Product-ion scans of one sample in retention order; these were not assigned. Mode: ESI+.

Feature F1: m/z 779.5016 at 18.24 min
m/z 49.0244: 5678; 142.1175: 5558; 146.9871: 4691; 184.0735: 9261; 221.0788: 4940; 226.9503: 4691; 269.0774: 4940; 300.6770: 4691; 325.2136: 4815; 333.9432: 4940; 350.2516: 4815; 361.0451: 6172; 389.2397: 5927; 393.2040: 4691; 396.1855: 6790; 415.2837: 5678; 430.9140: 4567; 463.7050: 4815; 472.3598: 4815; 545.8735: 4691; 571.2926: 4567; 579.3128: 4567; 599.5298: 5060; 628.3883: 5185; 670.1626: 4940; 685.4389: 9751; 695.5238: 10000; 708.9713: 5185; 711.4165: 5433; 732.8692: 5309; 748.8886: 4691; 751.1835: 6545; 775.5430: 5678; 777.1133: 6665; 777.5551: 6914; 777.6072: 6545

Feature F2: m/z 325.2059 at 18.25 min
m/z 82.8785: 10000; 91.8690: 5386; 98.1047: 6460; 135.1162: 6001; 157.1221: 7383; 163.9687: 6152; 193.9916: 7847; 207.1766: 8154; 216.7853: 5693; 221.2241: 6001; 228.0523: 6616; 266.2610: 6460; 285.2801: 6460; 286.2927: 7075; 291.2001: 5693; 311.0361: 6152; 313.2092: 6152; 319.0660: 6309; 323.2571: 5386

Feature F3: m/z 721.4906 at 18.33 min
m/z 186.0651: 823; 226.9559: 1541; 229.1382: 1245; 264.2443: 1097; 269.2112: 992; 277.7291: 844; 293.2853: 1097; 294.9477: 907; 325.2133: 844; 338.2194: 886; 348.3014: 970; 371.1825: 823; 375.1581: 1160; 380.3029: 992; 389.3023: 949; 393.2985: 907; 419.0234: 1182; 439.2876: 1034; 445.1515: 865; 460.3506: 1266; 467.2258: 907; 478.2261: 970; 512.5173: 907; 531.2681: 907; 582.5121: 928; 583.4637: 844; 593.2544: 801; 640.5756: 865; 649.7715: 1076; 685.4304: 2363; 686.4440: 1730; 686.9708: 844; 718.4835: 865; 718.6596: 865; 719.4483: 928; 721.5007: 10000

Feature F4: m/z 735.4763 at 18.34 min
m/z 108.9450: 706; 158.9584: 798; 181.0542: 798; 201.8105: 706; 213.1336: 736; 224.2826: 690; 226.9441: 1273; 236.1459: 1472; 250.1457: 660; 268.2639: 629; 277.0684: 706; 283.1678: 859; 310.0839: 706; 311.0134: 721; 401.2949: 690; 406.9124: 629; 412.3748: 736; 457.3715: 859; 461.0324: 660; 465.2172: 905; 467.8654: 706; 472.3751: 736; 474.3812: 2163; 475.3846: 1166; 480.3546: 660; 496.3682: 1320; 498.3867: 721; 500.3683: 721; 551.3442: 721; 571.4044: 690; 599.4943: 1074; 600.4927: 736; 665.2687: 613; 731.5526: 813; 733.4703: 997; 735.4824: 10000

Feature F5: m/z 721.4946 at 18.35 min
m/z 105.0703: 3149; 158.1133: 3701; 158.9571: 3464; 194.1014: 4330; 198.7992: 4015; 213.0145: 3778; 281.0016: 2992; 294.9398: 3384; 304.1543: 3621; 319.2207: 3464; 333.9491: 3935; 361.8837: 3384; 362.9263: 4881; 381.2803: 3069; 381.3270: 3069; 402.0568: 3935; 441.8344: 2992; 480.3595: 3541; 496.2008: 4093; 496.2629: 3149; 507.3871: 3149; 515.1954: 3069; 576.1338: 3149; 576.4539: 3935; 581.3961: 3778; 583.4712: 3778; 583.5241: 3464; 583.9069: 3935; 603.3640: 3227; 619.2933: 3069; 654.9188: 3227; 685.4337: 10000; 687.4635: 3778; 700.6355: 3307; 717.4464: 3307; 719.5430: 3069

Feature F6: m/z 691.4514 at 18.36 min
m/z 129.9828: 892; 158.9578: 1058; 189.1203: 747; 217.0978: 892; 222.9670: 934; 226.9493: 747; 247.9564: 913; 255.0583: 851; 256.1912: 851; 263.1670: 872; 280.2347: 768; 288.9240: 851; 312.2501: 892; 327.7584: 747; 336.9419: 789; 352.2146: 1038; 367.8907: 789; 382.3226: 768; 401.9371: 1017; 404.9074: 747; 439.1526: 913; 474.3844: 768; 487.9446: 955; 525.7435: 768; 589.3803: 789; 596.3638: 789; 642.8168: 955; 665.6179: 789; 686.4519: 934; 687.4711: 913; 688.4662: 1536; 688.5394: 1183; 689.1506: 1038; 689.4014: 789; 689.5107: 1183; 691.4586: 10000

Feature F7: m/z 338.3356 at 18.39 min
m/z 91.8588: 859; 107.0893: 843; 109.0965: 728; 111.0825: 710; 123.1206: 677; 135.1130: 744; 139.1474: 1322; 149.1336: 1289; 153.1261: 876; 154.1365: 843; 163.1495: 728; 181.1530: 926; 182.1886: 628; 186.9856: 694; 189.1556: 645; 195.1730: 1273; 202.1552: 645; 219.2082: 744; 226.2149: 942; 237.2611: 777; 241.2603: 694; 247.8275: 710; 268.2603: 1141; 271.0973: 728; 274.0218: 826; 296.2910: 859; 303.3036: 1058; 304.2973: 1240; 318.1827: 694; 319.3233: 760; 321.3126: 1868; 321.3860: 876; 332.6513: 777; 335.9374: 777; 336.3205: 1058; 338.3395: 10000

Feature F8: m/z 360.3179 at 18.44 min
m/z 137.1102: 4601; 158.9587: 10000; 159.9682: 4200; 226.9541: 8100; 239.7513: 3801; 249.1048: 4700; 266.2563: 4400; 294.9516: 5303; 316.2472: 3201; 322.2684: 4101; 331.0637: 6703; 333.1311: 4002; 357.8775: 4101; 358.1639: 3001

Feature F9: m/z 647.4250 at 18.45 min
m/z 58.0027: 524; 84.8667: 497; 158.9645: 890; 226.9500: 1492; 238.9045: 550; 245.0221: 628; 282.2441: 484; 300.6791: 576; 301.1971: 471; 308.8968: 497; 321.8760: 471; 333.2838: 484; 357.7157: 497; 366.9865: 576; 372.1788: 668; 378.9403: 484; 381.2297: 720; 426.0342: 511; 444.8685: 536; 447.9257: 576; 460.4428: 576; 471.2726: 497; 490.4736: 864; 502.4362: 720; 508.4605: 1125; 509.0697: 733; 511.8712: 550; 535.8867: 641; 564.6967: 484; 583.8895: 563; 613.8765: 589; 643.3619: 589; 644.3063: 484; 644.5387: 511; 645.5375: 668; 647.4329: 10000

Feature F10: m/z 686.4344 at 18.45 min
m/z 80.9720: 2008; 151.1515: 1919; 173.0749: 2187; 186.1241: 2008; 217.1067: 1562; 218.1078: 1652; 223.1245: 1741; 226.9509: 2008; 241.0968: 2054; 268.9751: 1652; 276.9491: 1785; 308.1487: 1606; 353.2613: 2589; 360.1289: 1831; 388.2726: 1652; 430.9162: 1785; 435.0745: 2142; 470.4520: 2008; 505.1568: 1741; 542.4493: 1785; 547.4487: 1696; 549.2011: 1831; 549.4874: 1831; 552.8547: 1652; 553.3509: 1964; 588.4963: 1606; 605.9039: 1785; 617.1306: 1741; 620.9189: 1919; 641.2886: 1785; 650.8959: 3304; 673.9263: 1606; 683.5034: 1562; 683.6208: 1831; 684.4625: 1785; 686.4418: 10000

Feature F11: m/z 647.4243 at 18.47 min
m/z 158.9574: 414; 162.9038: 526; 175.0464: 394; 217.0914: 425; 233.1219: 536; 235.0556: 404; 237.0647: 414; 250.2489: 404; 260.1721: 445; 262.2533: 526; 291.1128: 384; 301.1375: 374; 306.9053: 404; 307.2122: 445; 309.1934: 384; 311.2863: 526; 341.3467: 384; 362.9057: 425; 376.3229: 374; 378.9006: 414; 379.9047: 384; 441.1264: 374; 459.2823: 374; 486.9458: 435; 509.3800: 384; 511.0281: 425; 511.9734: 465; 547.4333: 566; 560.3994: 374; 607.0002: 404; 635.3381: 414; 640.8888: 394; 643.4713: 404; 645.3406: 425; 645.4189: 394; 647.4291: 10000

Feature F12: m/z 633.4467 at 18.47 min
m/z 158.9635: 1530; 161.0521: 506; 184.8902: 506; 188.0893: 506; 217.1089: 582; 220.1992: 556; 225.1412: 518; 226.9481: 2339; 253.8797: 632; 294.9341: 1049; 295.2227: 544; 297.2409: 569; 298.3120: 607; 301.1414: 594; 360.3206: 936; 363.9340: 556; 364.1922: 657; 377.2945: 645; 397.2293: 645; 430.9074: 733; 454.1594: 569; 468.4067: 518; 472.4041: 544; 495.8670: 733; 517.6274: 506; 542.8605: 518; 547.3960: 506; 567.4417: 544; 588.3161: 582; 603.4014: 544; 603.8708: 683; 614.4717: 784; 631.0938: 1643; 631.1522: 1959; 631.4327: 657; 633.4512: 10000

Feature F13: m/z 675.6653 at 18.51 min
m/z 125.0984: 303; 125.1318: 268; 128.1105: 274; 135.1156: 257; 141.8416: 257; 142.1202: 417; 149.1125: 268; 149.1335: 560; 151.9084: 274; 156.1372: 263; 185.1801: 285; 191.1773: 268; 195.1821: 285; 198.1820: 486; 205.1946: 314; 212.0103: 268; 212.2045: 440; 215.0262: 257; 217.1046: 268; 226.9480: 428; 236.2414: 257; 237.2520: 274; 239.2397: 303; 242.1082: 274; 247.2422: 285; 258.1314: 263; 282.2733: 285; 303.3019: 725; 321.3158: 1097; 337.1899: 383; 338.1445: 349; 338.3405: 10000; 339.3427: 2375; 340.3408: 274; 380.1963: 308; 642.9310: 560

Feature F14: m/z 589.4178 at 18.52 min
m/z 73.0276: 3441; 98.8823: 6882; 147.1166: 4839; 174.0133: 4410; 210.9624: 4086; 217.1042: 10000; 226.9554: 5054; 249.1641: 4731; 251.1277: 4731; 265.9638: 4086; 271.1826: 4516; 281.2148: 4839; 304.2580: 3871; 316.6792: 6132; 336.2586: 4086; 362.9327: 3762; 427.2670: 5484; 435.2981: 3980; 436.3203: 4625; 451.3080: 2580; 481.1443: 4195; 494.2734: 3762; 505.3283: 3871; 521.1208: 4301; 523.3973: 4731; 550.9650: 4625; 573.5609: 5484; 580.6277: 3871; 586.5020: 3441; 587.3589: 3441; 587.3971: 4195; 587.4821: 4301; 587.5478: 3980; 587.8102: 4731

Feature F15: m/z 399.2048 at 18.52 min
m/z 109.0986: 2802; 114.0909: 3410; 128.1150: 3029; 146.1116: 4320; 186.9857: 3788; 197.1858: 3637; 197.9772: 3107; 215.1663: 2802; 233.0766: 2878; 253.0340: 3029; 257.2496: 3939; 265.9578: 9320; 299.2723: 3561; 301.1439: 3107; 321.2719: 4546; 321.3206: 5907; 322.3145: 2878; 329.2297: 3259; 332.9382: 2954; 334.2178: 2802; 338.3368: 10000; 339.3480: 5605; 357.1371: 4849; 373.2273: 3029; 378.8701: 3107; 379.2860: 3410; 379.3198: 3712; 380.2467: 3107; 381.3339: 3029; 383.3151: 2954; 393.0361: 3259; 396.3735: 2954; 397.1823: 3863; 397.2180: 3259; 397.2537: 2954; 397.3213: 3334

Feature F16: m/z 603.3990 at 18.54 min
m/z 108.9846: 465; 118.1197: 620; 165.0934: 554; 173.0742: 1484; 182.0225: 498; 184.8963: 487; 220.9450: 432; 225.1983: 543; 226.9585: 509; 263.1207: 476; 265.1406: 432; 265.9566: 576; 266.1397: 543; 301.6985: 465; 321.2370: 498; 323.3881: 487; 333.9713: 498; 360.3258: 410; 382.3347: 487; 401.9401: 1008; 433.2792: 476; 455.2858: 731; 467.3279: 465; 468.3310: 543; 469.9221: 498; 489.2254: 476; 493.7393: 642; 495.8334: 509; 497.3548: 498; 507.3842: 421; 527.8088: 465; 545.1559: 454; 559.3889: 421; 586.0034: 443; 600.1763: 399; 603.4061: 10000

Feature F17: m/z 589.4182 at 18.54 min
m/z 91.9258: 970; 109.1010: 970; 164.0318: 812; 166.9789: 732; 175.0814: 872; 183.0094: 732; 205.1552: 911; 217.1060: 1228; 227.0278: 931; 249.1817: 1109; 251.1196: 832; 277.0157: 732; 304.2379: 931; 304.9535: 792; 310.3015: 713; 331.1691: 732; 360.3300: 812; 362.9298: 891; 409.3414: 970; 430.6772: 1089; 433.2916: 931; 455.2980: 772; 456.8203: 792; 471.9042: 732; 490.0578: 832; 491.8130: 832; 555.3713: 812; 571.4954: 732; 585.9215: 753; 586.4204: 872; 586.5239: 1050; 586.6155: 911; 587.3997: 1010; 587.4536: 1881; 587.5800: 1544; 589.4251: 10000

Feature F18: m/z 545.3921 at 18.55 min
m/z 96.9485: 610; 161.0174: 534; 163.1459: 496; 164.0751: 496; 206.1542: 457; 207.0979: 737; 211.0092: 686; 217.1046: 457; 263.1318: 521; 267.1245: 661; 277.1317: 584; 323.2557: 470; 363.8101: 496; 433.7931: 470; 465.8146: 623; 479.3659: 483; 480.3643: 546; 481.2622: 1194; 505.3346: 368; 507.3119: 381; 507.3790: 2097; 508.3641: 483; 511.3721: 470; 528.4217: 470; 529.4288: 457; 532.4327: 623; 537.9535: 610; 545.3998: 10000

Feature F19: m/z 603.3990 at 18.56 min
m/z 143.0984: 248; 158.9667: 296; 173.0737: 1799; 181.0086: 338; 185.0774: 266; 193.0877: 284; 200.9799: 266; 217.1094: 272; 226.9478: 429; 239.0859: 272; 265.1414: 254; 265.9606: 417; 267.1240: 290; 329.2384: 296; 362.9277: 417; 374.3050: 260; 378.4328: 290; 401.9311: 272; 443.0063: 272; 453.9059: 308; 456.2964: 302; 465.2083: 290; 469.9161: 489; 488.7712: 254; 494.4243: 266; 518.2853: 284; 547.5090: 332; 557.4032: 308; 561.4895: 272; 569.8683: 338; 574.8633: 308; 601.3943: 374; 601.4718: 326; 601.5477: 320; 601.8803: 272; 603.4040: 10000

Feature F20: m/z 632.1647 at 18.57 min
m/z 134.0164: 1189; 154.0502: 1594; 158.9605: 2757; 163.1405: 1027; 173.0800: 1297; 181.1184: 1270; 184.8821: 1054; 226.9520: 10000; 227.9564: 1324; 259.1303: 1054; 264.2464: 1486; 288.9441: 1351; 293.1404: 1162; 294.1368: 1080; 294.9328: 2459; 295.1857: 1351; 298.1648: 1784; 299.1107: 1054; 337.2669: 1216; 348.1843: 1405; 362.9356: 2107; 416.3491: 1594; 429.8343: 1351; 430.9092: 6295; 469.3516: 1378; 481.3486: 1080; 498.9042: 3027; 513.7144: 1054; 515.7328: 1216; 529.4279: 1080; 558.5175: 1108; 567.4500: 1540; 613.4522: 1054; 613.4890: 1108; 629.3336: 1080; 630.2076: 1080

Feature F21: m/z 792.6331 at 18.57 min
m/z 129.1038: 925; 133.0849: 659; 200.9489: 659; 220.9387: 712; 225.9039: 925; 227.9577: 765; 248.9288: 712; 290.2108: 801; 327.2755: 801; 336.9453: 961; 360.3211: 1459; 362.9290: 747; 376.3139: 908; 379.2618: 765; 412.9811: 712; 435.3773: 712; 451.3229: 1334; 453.3590: 694; 455.3113: 10000; 456.3078: 3079; 457.3238: 729; 459.8662: 783; 532.2159: 729; 535.3290: 836; 592.8302: 872; 595.3140: 818; 607.0457: 712; 659.4766: 783; 683.5499: 854; 727.2995: 712; 729.5264: 694; 730.5667: 712; 754.9485: 676; 775.6232: 747; 789.5281: 818; 789.9149: 712

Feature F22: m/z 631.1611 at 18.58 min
m/z 158.9654: 668; 166.0899: 634; 172.9831: 495; 207.0292: 565; 217.1034: 507; 226.9477: 3145; 261.2234: 530; 293.1851: 541; 294.9318: 611; 300.0683: 541; 313.3058: 599; 351.0982: 565; 362.9290: 2108; 414.6773: 622; 416.2271: 692; 421.2816: 668; 421.9068: 507; 430.9157: 1163; 453.2867: 518; 460.2203: 530; 463.3554: 495; 523.3906: 611; 524.3245: 553; 555.6516: 495; 560.1835: 553; 569.4072: 553; 594.1827: 565; 599.8629: 587; 603.3779: 622; 607.7910: 692; 608.2867: 507; 619.0153: 576; 627.6168: 530; 629.4581: 806; 629.6029: 645; 631.1661: 10000

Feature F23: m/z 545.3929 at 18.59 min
m/z 104.1074: 571; 129.9872: 623; 149.1272: 558; 162.9447: 558; 203.0619: 584; 205.1633: 584; 236.1527: 545; 249.0417: 571; 272.9818: 493; 287.2244: 558; 291.2321: 623; 293.2396: 454; 298.9419: 493; 348.2101: 584; 364.1966: 467; 395.6844: 454; 422.5162: 584; 423.3594: 467; 428.2962: 662; 442.3109: 506; 463.2011: 480; 475.1016: 350; 481.2600: 428; 481.6729: 610; 505.3197: 350; 507.3764: 1102; 508.3668: 519; 509.0197: 493; 542.3737: 402; 543.4073: 726; 543.4860: 753; 545.3990: 10000

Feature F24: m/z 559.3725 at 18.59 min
m/z 48.9057: 435; 165.8617: 583; 175.9934: 403; 217.1038: 403; 261.1397: 467; 295.1719: 520; 327.1637: 467; 331.2087: 371; 343.8709: 435; 349.2323: 456; 356.8387: 424; 397.9721: 530; 431.8253: 371; 433.3611: 403; 443.8318: 551; 455.3052: 329; 456.2281: 626; 472.1669: 424; 473.2878: 445; 500.3811: 371; 504.8253: 445; 513.3831: 360; 526.3271: 488; 543.4134: 605; 543.5294: 382; 556.3461: 615; 557.3283: 467; 557.3690: 615; 557.4268: 477; 559.3804: 10000

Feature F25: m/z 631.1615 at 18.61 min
m/z 154.9583: 2195; 158.9618: 6926; 171.1427: 2439; 173.0735: 3903; 191.1017: 2389; 221.0631: 2633; 221.9696: 2292; 226.9535: 9659; 227.9550: 2342; 242.9486: 2243; 254.1501: 2389; 261.2141: 2877; 294.9353: 10000; 301.2076: 2488; 358.2656: 2829; 360.3273: 2682; 362.9321: 6292; 372.1137: 2243; 430.9190: 5706; 448.7393: 2732; 462.5295: 2342; 498.9137: 2536; 517.3256: 2195; 539.2418: 2439; 564.8577: 2146; 571.7043: 2243; 612.8121: 2732; 615.7719: 2243; 616.8046: 2195; 618.8874: 2633; 624.9529: 2243; 628.3877: 3804; 629.0995: 2488; 629.3680: 3023; 629.4715: 5072; 629.5283: 2732

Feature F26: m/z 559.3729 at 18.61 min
m/z 123.1142: 5712; 174.9917: 6363; 195.0983: 5972; 232.9709: 7529; 258.1894: 5972; 281.3020: 4934; 286.9651: 5453; 288.8665: 5840; 311.2908: 5580; 319.2102: 6882; 337.9657: 6491; 357.1493: 5453; 371.1544: 5321; 373.0665: 5321; 374.7676: 5972; 392.8750: 5840; 406.9366: 5972; 409.1962: 4802; 409.9897: 5580; 445.2508: 5062; 464.2176: 6750; 491.1331: 5840; 494.0619: 5062; 496.3473: 5840; 513.3875: 10000; 526.3142: 7269; 540.5043: 4802; 552.5648: 4802; 553.2574: 5712; 557.1406: 5972; 557.3987: 7661; 557.4348: 6623; 557.4977: 5840

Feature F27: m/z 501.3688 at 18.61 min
m/z 125.0586: 436; 136.1261: 511; 158.9639: 1170; 173.0749: 383; 219.1732: 425; 226.9520: 2148; 253.3131: 372; 294.2088: 500; 301.2283: 383; 324.1507: 457; 347.0083: 468; 360.3180: 468; 362.9205: 372; 364.2731: 372; 375.2186: 532; 379.2660: 468; 430.9139: 298; 431.3008: 415; 431.3628: 404; 437.2291: 319; 449.3128: 425; 461.3318: 436; 467.7751: 425; 469.8049: 436; 477.5283: 457; 486.5301: 490; 498.3625: 394; 499.2026: 468; 499.3301: 404; 499.3704: 564; 501.3748: 10000

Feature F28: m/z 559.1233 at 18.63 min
m/z 159.9658: 6053; 191.9557: 6053; 226.0658: 6711; 226.9603: 6974; 259.1114: 7500; 287.2249: 6316; 310.8626: 6447; 354.8907: 6579; 357.1423: 10000; 358.1113: 6184; 391.6649: 6447; 407.2820: 5921; 408.0818: 6447; 417.3208: 6053; 423.1267: 6184; 455.3021: 5921; 478.5772: 6711; 509.2362: 6842; 519.0656: 7500; 531.3170: 7237; 536.4263: 6053; 540.3749: 7632; 544.4355: 7105; 550.3775: 6053; 555.3945: 6974; 555.8558: 6447; 556.0495: 7105; 556.2728: 8289; 556.3561: 10000; 557.0233: 6053; 557.3967: 7895

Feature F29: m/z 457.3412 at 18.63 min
m/z 105.0499: 1610; 122.0608: 1849; 126.0600: 1541; 133.0965: 1506; 161.1335: 1267; 182.9393: 1712; 189.1730: 1610; 191.1761: 1267; 202.1896: 2089; 235.1698: 1815; 237.1819: 1404; 259.1979: 1267; 301.0798: 1404; 301.1765: 1541; 305.2488: 1815; 325.2016: 1849; 327.1319: 1575; 331.7813: 1438; 335.7120: 1335; 344.9019: 1438; 351.0280: 1301; 370.1889: 1712; 386.9836: 1267; 389.4543: 1369; 391.1136: 1267; 391.2829: 2021; 393.1984: 2637; 413.2688: 1506; 421.3476: 1610; 443.4845: 1506; 449.3045: 1404; 449.6970: 1678; 450.8119: 1335; 454.2881: 1369; 454.6785: 1438; 455.3130: 10000

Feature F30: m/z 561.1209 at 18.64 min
m/z 98.9854: 373; 121.1018: 323; 140.9118: 430; 262.3154: 337; 268.0327: 301; 278.2426: 258; 310.2979: 287; 326.3080: 316; 339.0864: 309; 358.1452: 344; 360.3105: 280; 385.1886: 280; 390.9562: 265; 421.4498: 265; 448.3305: 287; 466.1624: 323; 472.7994: 309; 473.3968: 294; 490.2206: 316; 490.2955: 366; 536.3617: 380; 540.4905: 280; 541.5044: 337; 556.9012: 294; 558.1815: 309; 558.4679: 352; 558.6827: 366; 559.1284: 10000; 559.2615: 359; 559.3133: 366; 559.3801: 7397; 559.5056: 359; 561.1277: 3867

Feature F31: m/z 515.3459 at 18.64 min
m/z 128.9479: 3978; 147.0613: 4410; 167.0586: 3978; 217.0979: 5055; 226.9473: 4300; 242.9369: 5810; 243.9455: 4839; 326.0061: 3978; 343.6574: 4194; 363.0472: 3872; 415.0267: 4626; 419.3033: 6344; 421.3068: 3872; 431.3133: 4839; 437.2362: 4949; 446.2805: 4733; 447.5006: 4626; 449.1425: 3333; 451.3133: 5377; 455.2898: 3872; 456.3322: 4410; 469.3410: 3766; 472.4749: 3872; 486.1176: 4410; 511.8225: 4088; 512.3400: 6022; 512.4842: 3766; 512.8627: 5700; 513.2730: 3872; 513.3388: 3227; 513.4099: 10000; 513.8368: 3978

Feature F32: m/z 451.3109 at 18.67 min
m/z 100.1192: 10000; 136.9006: 7937; 139.0069: 5557; 139.1078: 5873; 149.0423: 5873; 226.9540: 6987; 231.0970: 7145; 235.1723: 6823; 245.0316: 5873; 265.2117: 6506; 273.1105: 7145; 291.2292: 7462; 319.2031: 5557; 324.2415: 5873; 382.2021: 6348; 385.1768: 5399; 386.8114: 6348; 390.7043: 6665; 398.3660: 6190; 404.8275: 6032; 405.2000: 5557; 413.2607: 7462; 433.2665: 6665; 448.3517: 7462; 449.2286: 7304; 449.2973: 5557; 449.3467: 6506; 449.3889: 8253; 449.4353: 5715

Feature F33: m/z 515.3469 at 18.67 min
m/z 106.9474: 482; 121.0821: 359; 146.1215: 380; 158.9554: 421; 159.1136: 400; 178.1230: 369; 198.9593: 431; 217.0715: 359; 218.1079: 472; 226.9554: 533; 242.9193: 698; 257.2405: 390; 264.9233: 698; 265.9610: 533; 294.9365: 944; 299.0526: 677; 315.1833: 492; 337.1284: 380; 372.9628: 533; 378.0848: 410; 386.2714: 492; 390.9247: 369; 396.2712: 451; 425.3322: 431; 429.3232: 380; 436.2961: 390; 448.9797: 380; 455.2643: 421; 469.3546: 461; 470.9878: 431; 482.2679: 410; 494.3363: 410; 502.7265: 390; 512.3220: 533; 513.4250: 441; 515.3537: 10000

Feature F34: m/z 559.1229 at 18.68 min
m/z 129.9852: 1087; 148.0599: 887; 158.9630: 1087; 159.1513: 798; 207.2186: 932; 217.1039: 953; 238.1302: 1442; 270.1943: 843; 275.2693: 887; 294.8614: 932; 301.0627: 843; 308.0582: 976; 352.8989: 998; 355.1383: 976; 357.1362: 953; 362.9276: 1508; 421.4377: 865; 425.1026: 953; 489.3662: 909; 493.3325: 821; 494.1241: 953; 513.5438: 821; 524.3529: 932; 537.3120: 821; 537.5242: 887; 556.6008: 798; 557.1662: 976; 557.3735: 1375; 557.4117: 1375; 559.1302: 10000

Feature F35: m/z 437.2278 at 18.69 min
m/z 150.0306: 4746; 156.1251: 7819; 159.0785: 5254; 183.0740: 5384; 184.8840: 6409; 185.8882: 5000; 188.1118: 4746; 210.1485: 6280; 226.9555: 4487; 276.7805: 5513; 299.2351: 5384; 300.9660: 5000; 302.2934: 4487; 304.2934: 7181; 340.3301: 4871; 357.3519: 10000; 367.1241: 5642; 371.1608: 8207; 375.3576: 5897; 377.2418: 4871; 381.1913: 5129; 389.1871: 5000; 392.1852: 4871; 393.1199: 6539; 421.3601: 5000; 422.3739: 7181; 423.3972: 4746; 434.2979: 4616; 435.2161: 4871; 435.2534: 5384

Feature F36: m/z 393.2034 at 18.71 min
m/z 106.9517: 7270; 125.1300: 5844; 158.9607: 5194; 164.0778: 5064; 173.1014: 7270; 184.2205: 5455; 250.1745: 7664; 278.1998: 4936; 281.8970: 5844; 282.9171: 8441; 300.2071: 5455; 316.3120: 4545; 322.9698: 4675; 323.0807: 6754; 336.3254: 6754; 338.2627: 5322; 360.3828: 5844; 370.8138: 6754; 373.2209: 5455; 375.3023: 10000; 376.2966: 5455; 377.3001: 4675; 390.2250: 5583; 391.2322: 4545; 391.3109: 10000; 391.4370: 5064

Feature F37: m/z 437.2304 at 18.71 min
m/z 99.0648: 1152; 135.1227: 1214; 146.9867: 905; 149.0158: 1173; 153.1281: 803; 153.1675: 761; 163.0113: 1193; 197.1976: 1091; 221.0339: 1070; 221.1819: 885; 232.9741: 1049; 233.0986: 782; 234.9926: 947; 265.9578: 947; 270.1455: 803; 277.3042: 926; 283.2822: 741; 301.1528: 720; 301.2941: 1152; 320.8547: 617; 340.0845: 926; 357.2573: 1255; 357.3549: 2881; 358.3453: 638; 371.1696: 1893; 372.1719: 782; 395.2818: 823; 399.2211: 844; 410.9178: 947; 421.3595: 803; 422.3572: 844; 422.4316: 782; 435.2088: 679; 435.2809: 1193; 437.2360: 10000

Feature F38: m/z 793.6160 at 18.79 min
m/z 74.0093: 572; 150.0885: 1019; 151.0900: 613; 164.1003: 468; 165.1092: 530; 178.1178: 707; 192.1322: 717; 197.9751: 468; 200.9406: 468; 205.9627: 561; 206.1486: 748; 220.1684: 1320; 221.1762: 2307; 222.1826: 499; 226.9488: 676; 236.1548: 748; 249.1747: 530; 250.1763: 4075; 251.1821: 2556; 257.1543: 561; 265.9578: 468; 266.1693: 1788; 267.1776: 509; 302.2590: 530; 362.3026: 863; 375.2534: 499; 406.2942: 1164; 407.8808: 499; 408.3055: 10000; 409.3111: 2286; 452.3600: 582; 498.1849: 520; 521.3263: 842; 537.4086: 499; 791.5452: 853; 791.7178: 811

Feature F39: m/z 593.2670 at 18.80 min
m/z 149.9965: 558; 153.0516: 677; 173.0757: 1045; 175.0787: 582; 179.1473: 665; 184.8936: 546; 296.8059: 534; 298.1860: 582; 325.2125: 570; 411.1838: 511; 446.2260: 522; 447.1852: 665; 447.2201: 760; 448.2296: 570; 450.1870: 570; 455.3146: 665; 459.2647: 511; 460.2208: 1212; 461.2390: 570; 462.2422: 713; 487.2640: 511; 489.2831: 534; 491.1908: 522; 492.2350: 748; 505.2235: 713; 507.2326: 677; 522.1585: 534; 532.2260: 522; 533.2537: 1259; 534.2485: 1650; 562.8590: 534; 564.2386: 606; 579.4355: 570; 590.3942: 582; 591.4750: 724; 593.2751: 10000

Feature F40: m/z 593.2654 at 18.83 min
m/z 74.8889: 1217; 173.0779: 2892; 174.0773: 1189; 188.1042: 1244; 211.0011: 1217; 226.9472: 1297; 296.2584: 1297; 320.8706: 2351; 387.3413: 1162; 398.1925: 1082; 408.7428: 1162; 431.4305: 1325; 460.2279: 2028; 461.2387: 2488; 462.2375: 1352; 466.3788: 1244; 474.2693: 1271; 491.2451: 1136; 505.2363: 1946; 506.2554: 1109; 511.4096: 1189; 522.7924: 1325; 523.9444: 1297; 524.3362: 1325; 526.3253: 1162; 529.8792: 1109; 533.2568: 10000; 534.2604: 1297; 535.2578: 1082; 537.8904: 1568; 545.5060: 1379; 549.6605: 1217; 556.8796: 1352; 564.2308: 1757; 565.2525: 1109; 591.4000: 1596

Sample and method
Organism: Peltigera hymenina (lichen)
Instrument: maXis
This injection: material: lichen surface scrape; method: UHPLC C18, Maxis Q-TOF, positive ESI; extract: 50:50 acetonitrile/water
Dataset: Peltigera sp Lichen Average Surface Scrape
